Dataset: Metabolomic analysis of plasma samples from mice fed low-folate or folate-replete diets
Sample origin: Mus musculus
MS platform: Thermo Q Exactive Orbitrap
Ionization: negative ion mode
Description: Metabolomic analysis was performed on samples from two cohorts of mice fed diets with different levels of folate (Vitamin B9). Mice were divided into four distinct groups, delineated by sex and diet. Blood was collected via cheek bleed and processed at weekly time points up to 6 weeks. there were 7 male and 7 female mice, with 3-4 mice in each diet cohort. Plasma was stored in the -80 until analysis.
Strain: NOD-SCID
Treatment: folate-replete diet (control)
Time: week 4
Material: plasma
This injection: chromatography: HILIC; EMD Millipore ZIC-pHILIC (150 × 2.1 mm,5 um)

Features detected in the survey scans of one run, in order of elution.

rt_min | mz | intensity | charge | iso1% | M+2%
6.81 | 308.078 | 8.8e4 | - | - | -
6.81 | 201.035 | 8.0e4 | - | - | -
6.81 | 202.969 | 7.9e4 | - | - | -
6.81 | 209.828 | 6.7e4 | - | - | -
6.81 | 159.078 | 6.2e4 | - | - | -
6.81 | 389.134 | 4.5e4 | - | - | -
6.81 | 413.094 | 4.2e4 | - | - | -
6.81 | 445.015 | 3.7e4 | - | - | -
6.81 | 135.971 | 3.6e4 | - | - | -
6.81 | 219.019 | 3.6e4 | - | - | -
6.83 | 101.025 | 4.0e5 | - | - | -
6.83 | 367.038 | 3.4e5 | 1 | 13 | -
6.83 | 345.013 | 3.1e5 | 1 | 16 | -
6.83 | 291.090 | 3.1e5 | - | - | -
6.83 | 335.116 | 3.0e5 | 1 | 15 | -
6.83 | 125.991 | 2.0e5 | - | - | -
6.83 | 300.987 | 1.5e5 | - | - | -
6.83 | 131.035 | 1.3e5 | - | - | -
6.83 | 247.063 | 9.9e4 | - | - | -
6.83 | 387.078 | 9.1e4 | - | - | -
6.83 | 290.094 | 8.8e4 | - | - | -
6.83 | 203.042 | 8.8e4 | - | - | -
6.83 | 374.150 | 8.6e4 | - | - | -
6.83 | 93.035 | 8.3e4 | - | - | -
6.83 | 289.017 | 7.7e4 | - | - | -
6.83 | 334.120 | 7.0e4 | - | - | -
6.83 | 431.105 | 6.0e4 | - | - | -
6.83 | 222.013 | 5.9e4 | - | - | -
6.83 | 134.028 | 5.7e4 | - | - | -
6.83 | 353.127 | 5.6e4 | - | - | -
6.83 | 404.980 | 5.0e4 | - | - | -
6.83 | 224.888 | 4.8e4 | - | - | -
6.83 | 285.046 | 4.8e4 | - | - | -
6.83 | 499.185 | 4.7e4 | - | - | -
6.83 | 320.174 | 4.7e4 | - | - | -
6.83 | 106.981 | 4.4e4 | - | - | -
6.83 | 227.024 | 4.3e4 | - | - | -
6.83 | 249.025 | 4.1e4 | - | - | -
6.83 | 224.028 | 3.8e4 | - | - | -
6.83 | 404.124 | 3.6e4 | - | - | -
6.83 | 671.468 | 3.5e4 | - | - | -
6.85 | 113.025 | 3.3e5 | - | - | -
6.85 | 199.038 | 1.8e5 | - | - | -
6.85 | 122.976 | 1.1e5 | - | - | -
6.85 | 223.083 | 9.3e4 | - | - | -
6.85 | 265.148 | 8.7e4 | - | - | -
6.85 | 130.051 | 6.9e4 | - | - | -
6.85 | 71.014 | 6.7e4 | - | - | -
6.85 | 207.069 | 6.0e4 | - | - | -
6.85 | 349.113 | 5.7e4 | - | - | -
6.85 | 163.117 | 4.6e4 | - | - | -
6.85 | 97.030 | 3.7e4 | - | - | -
6.85 | 759.858 | 3.7e4 | - | - | -
6.87 | 173.057 | 1.7e5 | - | - | -
6.87 | 201.018 | 5.3e4 | - | - | -
6.87 | 311.043 | 5.3e4 | - | - | -
6.87 | 159.018 | 5.2e4 | - | - | -
6.87 | 366.995 | 5.0e4 | - | - | -
6.87 | 172.993 | 4.3e4 | - | - | -
6.87 | 116.960 | 3.8e4 | - | - | -
6.87 | 177.092 | 3.5e4 | - | - | -
6.87 | 202.120 | 3.3e4 | - | - | -
6.89 | 93.046 | 4.3e5 | - | - | -
6.89 | 79.957 | 1.6e5 | - | - | -
6.89 | 124.995 | 1.3e5 | - | - | -
6.89 | 163.067 | 9.1e4 | - | - | -
6.89 | 158.083 | 8.7e4 | - | - | -
6.89 | 125.025 | 5.7e4 | - | - | -
6.89 | 365.136 | 5.6e4 | - | - | -
6.89 | 336.080 | 5.4e4 | - | - | -
6.89 | 266.039 | 4.6e4 | - | - | -
6.89 | 241.010 | 4.4e4 | - | - | -
6.89 | 299.990 | 4.2e4 | - | - | -
6.89 | 363.075 | 3.7e4 | - | - | -
6.89 | 163.072 | 3.6e4 | - | - | -
6.89 | 348.124 | 3.5e4 | - | - | -
6.89 | 263.035 | 3.5e4 | - | - | -
6.89 | 292.093 | 3.4e4 | - | - | -
6.89 | 227.967 | 3.3e4 | - | - | -
6.91 | 278.125 | 2.9e5 | 1 | 11 | -
6.91 | 167.035 | 1.4e5 | - | - | -
6.91 | 225.969 | 9.5e4 | - | - | -
6.91 | 276.800 | 8.6e4 | - | - | -
6.91 | 173.093 | 8.4e4 | - | - | -
6.91 | 264.088 | 6.6e4 | - | - | -
6.91 | 305.764 | 5.2e4 | - | - | -
6.91 | 179.002 | 4.1e4 | - | - | -
6.91 | 127.040 | 3.7e4 | - | - | -
6.91 | 160.992 | 3.6e4 | - | - | -
6.93 | 369.061 | 2.8e5 | 1 | 18 | -
6.93 | 185.869 | 1.3e5 | - | - | -
6.93 | 236.932 | 9.6e4 | - | - | -
6.93 | 310.734 | 4.3e4 | - | - | -
6.93 | 125.030 | 3.8e4 | - | - | -
6.93 | 221.183 | 3.8e4 | - | - | -
6.93 | 454.151 | 3.3e4 | - | - | -
6.95 | 265.045 | 2.1e5 | - | - | -
6.95 | 234.935 | 1.4e5 | - | - | -
6.95 | 317.019 | 5.2e4 | - | - | -
6.95 | 183.041 | 5.1e4 | - | - | -
